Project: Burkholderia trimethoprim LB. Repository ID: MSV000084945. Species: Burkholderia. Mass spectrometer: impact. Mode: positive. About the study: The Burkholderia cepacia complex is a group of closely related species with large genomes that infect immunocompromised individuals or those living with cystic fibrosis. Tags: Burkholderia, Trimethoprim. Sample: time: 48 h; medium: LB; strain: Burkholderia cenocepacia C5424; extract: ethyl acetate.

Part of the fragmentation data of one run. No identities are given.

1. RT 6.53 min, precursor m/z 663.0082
243.990/9|286.002/95|287.006/13|287.999/7|313.998/4|331.070/7|332.008/100|333.012/16|334.003/11|334.154/4

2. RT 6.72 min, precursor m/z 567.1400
243.968/44|244.972/7|258.992/9|261.978/7|277.002/64|278.004/8|278.998/6|291.145/100|292.148/15|567.139/40

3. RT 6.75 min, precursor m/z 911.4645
798.375/5|911.463/100

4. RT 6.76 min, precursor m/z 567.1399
243.968/44|244.973/7|258.991/9|261.979/5|277.002/64|278.005/8|278.999/6|291.145/100|292.148/14|567.140/38

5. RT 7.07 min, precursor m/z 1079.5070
251.136/6|438.163/3|533.236/12|534.241/3|551.247/100|552.251/33|553.254/5|1079.506/37

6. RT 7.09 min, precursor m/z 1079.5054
251.136/4|438.163/3|533.236/13|534.240/3|551.247/100|552.250/27|553.253/5|1079.504/34

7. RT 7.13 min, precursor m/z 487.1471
393.138/15|411.094/5|426.117/4|429.106/6|453.106/4|457.100/40|458.103/11|471.116/15|472.123/17|487.147/100

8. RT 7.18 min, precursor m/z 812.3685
227.118/17|229.154/34|255.113/100|256.116/17|283.108/76|380.161/18|511.254/50|512.257/16|551.247/18|567.214/41

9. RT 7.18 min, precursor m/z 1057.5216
227.118/10|229.154/26|255.112/100|256.116/14|283.108/72|284.111/12|380.161/19|511.255/62|512.258/16|529.266/5

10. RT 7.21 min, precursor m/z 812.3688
227.118/17|229.154/32|255.113/100|256.116/18|283.108/76|380.161/25|511.255/51|512.257/16|551.247/17|567.214/39

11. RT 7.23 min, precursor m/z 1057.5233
227.117/11|229.154/28|255.113/100|256.116/16|283.108/71|284.111/12|380.160/19|511.254/61|512.258/19|529.266/8

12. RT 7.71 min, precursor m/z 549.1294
291.146/13|359.133/6|427.145/7|441.107/6|455.139/7|469.101/6|487.110/7|501.072/10|531.120/9|549.129/100

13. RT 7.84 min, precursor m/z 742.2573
70.065/15|183.150/5|229.154/100|230.158/15|339.047/24|340.052/5|742.256/11

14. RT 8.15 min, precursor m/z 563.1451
181.086/100|182.090/10|232.096/16|300.029/16|332.993/5|363.040/78|364.043/17|365.038/8|531.120/8|563.144/82

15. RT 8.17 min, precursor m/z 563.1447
181.086/100|182.089/9|232.097/17|300.029/14|332.994/4|363.040/76|364.044/15|365.038/9|531.118/9|563.145/74

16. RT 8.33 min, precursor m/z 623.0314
393.969/38|475.993/34|477.987/32|540.006/80|623.033/100

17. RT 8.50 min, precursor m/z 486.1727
175.107/8|180.012/9|228.014/33|254.031/17|265.076/21|269.054/20|284.077/100|285.079/12|369.094/10|486.172/10

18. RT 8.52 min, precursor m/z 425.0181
240.041/21|254.056/18|259.041/22|269.026/24|287.037/100|288.041/18|333.024/16|334.032/15|379.029/28|425.019/35

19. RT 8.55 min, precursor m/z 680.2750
70.065/13|183.149/4|229.154/100|230.158/13|277.064/38|278.067/5|305.059/8|680.273/4

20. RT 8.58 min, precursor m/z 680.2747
70.065/15|183.149/3|229.154/100|230.158/14|277.064/38|278.069/6|305.059/8|680.278/6

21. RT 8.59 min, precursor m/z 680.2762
70.065/19|183.148/3|229.154/100|230.158/12|277.064/33|278.066/4|305.059/5|680.273/9

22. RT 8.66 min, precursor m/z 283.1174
91.054/14|119.049/100|120.052/10|283.117/5

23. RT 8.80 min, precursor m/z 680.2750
70.065/21|183.149/3|229.154/100|230.157/11|277.063/49|278.067/8|279.061/2|305.059/8|680.274/6

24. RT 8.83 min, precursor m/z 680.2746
70.065/22|183.149/3|229.154/100|230.157/11|277.064/46|278.066/7|305.059/8|680.274/5

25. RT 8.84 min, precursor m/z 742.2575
70.065/13|229.154/94|230.157/9|339.046/100|340.050/18|341.044/7|486.113/9|514.110/24|515.112/7|742.254/11

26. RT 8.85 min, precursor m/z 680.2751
70.065/19|183.149/3|208.006/2|229.155/100|230.158/12|277.064/47|278.067/7|279.062/2|305.059/6|680.276/5

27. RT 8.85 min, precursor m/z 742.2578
70.065/11|229.154/89|230.157/13|339.047/100|340.050/18|341.043/7|486.116/13|514.111/26|515.114/6|742.256/10

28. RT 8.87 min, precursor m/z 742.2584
70.065/16|229.155/76|230.158/10|339.047/100|340.050/18|341.044/9|367.041/8|486.117/9|514.109/17|742.258/9

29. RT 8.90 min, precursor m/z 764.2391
229.155/3|636.134/9|651.155/7|749.215/22|750.219/10|764.238/100

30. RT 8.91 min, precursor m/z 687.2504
233.131/5|261.122/3|284.077/100|285.080/17|286.074/8|376.184/3|409.124/9|572.187/15|573.190/5|687.250/10

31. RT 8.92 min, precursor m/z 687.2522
70.065/4|233.128/6|284.077/100|285.080/17|286.074/4|376.185/4|409.125/8|572.189/16|573.191/5|687.254/13

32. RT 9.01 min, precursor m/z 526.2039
116.070/32|222.057/5|228.015/39|251.062/7|255.038/16|270.061/100|271.064/14|298.057/16|383.148/5|411.140/21

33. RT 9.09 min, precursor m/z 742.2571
70.065/8|229.154/71|339.047/100|340.049/19|341.044/7|367.042/7|486.114/15|514.108/28|515.113/7|742.257/8

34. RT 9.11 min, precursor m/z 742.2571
70.065/11|229.155/75|230.158/8|339.047/100|340.050/16|341.045/8|486.115/15|514.110/32|515.112/10|742.255/8

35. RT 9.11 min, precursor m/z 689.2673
70.065/17|183.149/6|228.014/10|229.154/100|230.157/11|270.062/5|279.134/14|334.057/26|335.059/5|335.151/9

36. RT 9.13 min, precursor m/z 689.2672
70.065/14|107.048/5|228.014/6|229.154/100|230.157/13|270.064/4|279.133/16|334.056/20|335.058/4|335.149/4

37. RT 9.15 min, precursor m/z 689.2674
70.065/21|107.049/4|228.015/10|229.154/100|230.157/11|270.062/5|279.133/10|334.056/23|335.060/4|689.263/2

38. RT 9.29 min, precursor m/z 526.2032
222.057/7|223.064/9|228.014/64|229.017/7|229.154/13|255.038/18|270.061/100|271.066/12|298.057/8|526.203/8

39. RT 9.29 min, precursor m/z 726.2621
70.065/13|229.154/100|230.158/12|323.051/31|324.054/5|325.047/2|351.046/3|498.115/2|726.262/7

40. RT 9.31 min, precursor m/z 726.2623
70.065/17|183.148/2|229.154/100|230.158/12|253.994/2|323.051/37|324.055/6|325.049/3|351.047/3|726.262/5

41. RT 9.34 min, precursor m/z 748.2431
70.065/5|229.154/15|323.052/9|492.102/11|538.108/8|635.161/36|636.162/12|637.163/6|745.734/7|748.243/100

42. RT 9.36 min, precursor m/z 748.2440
229.154/21|323.052/12|492.103/9|538.109/11|635.161/41|636.165/13|745.235/6|745.738/9|746.235/7|748.245/100

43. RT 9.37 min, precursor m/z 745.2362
70.065/6|229.154/100|230.157/11|323.051/20|324.056/3|351.047/12|352.051/3|635.161/8|726.264/6|745.235/45

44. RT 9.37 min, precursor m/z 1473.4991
229.154/8|748.244/100|749.247/38|750.245/14|751.246/4|1473.499/33

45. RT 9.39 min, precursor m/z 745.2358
70.065/6|229.154/100|230.157/14|323.052/17|324.054/3|351.046/12|635.162/6|726.260/7|727.262/4|745.236/52

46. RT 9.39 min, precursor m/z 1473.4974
229.154/9|748.244/100|749.247/37|750.245/14|751.246/3|1473.498/33

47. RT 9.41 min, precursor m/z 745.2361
70.065/6|229.154/100|230.157/12|323.052/19|324.054/5|351.046/10|635.156/5|726.263/6|727.265/3|745.235/56

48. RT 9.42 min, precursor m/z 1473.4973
229.154/14|230.157/2|745.235/2|748.244/100|749.247/38|750.246/14|751.248/3|1108.366/2|1108.865/3|1473.498/36

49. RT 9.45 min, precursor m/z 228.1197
140.038/10|158.048/15|192.090/14|208.108/32|217.113/100|226.118/11

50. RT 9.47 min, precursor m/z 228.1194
140.037/14|158.048/11|192.090/8|208.108/25|217.113/100|226.120/10

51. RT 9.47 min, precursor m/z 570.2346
86.096/13|376.259/65|377.265/15|570.234/100

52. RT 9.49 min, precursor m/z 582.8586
376.260/4|395.233/100|395.734/50|396.235/13|396.736/2|404.238/65|404.740/29|405.239/9|582.858/69

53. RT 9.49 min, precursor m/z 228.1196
140.038/14|158.049/12|192.090/9|208.108/33|209.101/9|217.113/100|226.119/11

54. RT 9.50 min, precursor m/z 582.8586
376.259/4|395.233/100|395.734/47|396.234/14|396.739/3|397.232/3|404.238/56|404.740/25|405.241/7|582.858/61

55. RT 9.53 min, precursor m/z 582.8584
376.259/4|395.233/100|395.734/50|396.236/11|396.738/3|397.231/3|404.238/58|404.739/31|405.241/9|582.858/51

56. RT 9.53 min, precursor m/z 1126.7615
376.259/100|377.262/22|378.265/3|394.270/3|751.509/23|752.513/10|753.516/2

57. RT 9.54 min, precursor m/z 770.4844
376.259/21|377.263/6|393.285/11|395.232/18|395.734/9|398.241/100|399.245/18|404.238/10|582.858/12|583.359/9

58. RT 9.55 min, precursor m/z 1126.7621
376.259/100|377.262/21|378.265/3|394.270/3|751.510/19|752.513/9|753.517/2

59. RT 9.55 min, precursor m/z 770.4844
376.259/19|393.285/10|395.232/19|395.734/9|398.241/100|399.244/16|404.239/10|404.740/5|582.858/11|583.360/9

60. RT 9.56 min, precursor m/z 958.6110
395.232/73|395.734/34|396.235/9|404.239/46|404.741/23|582.859/100|583.360/69|583.862/26|770.485/8|770.987/10
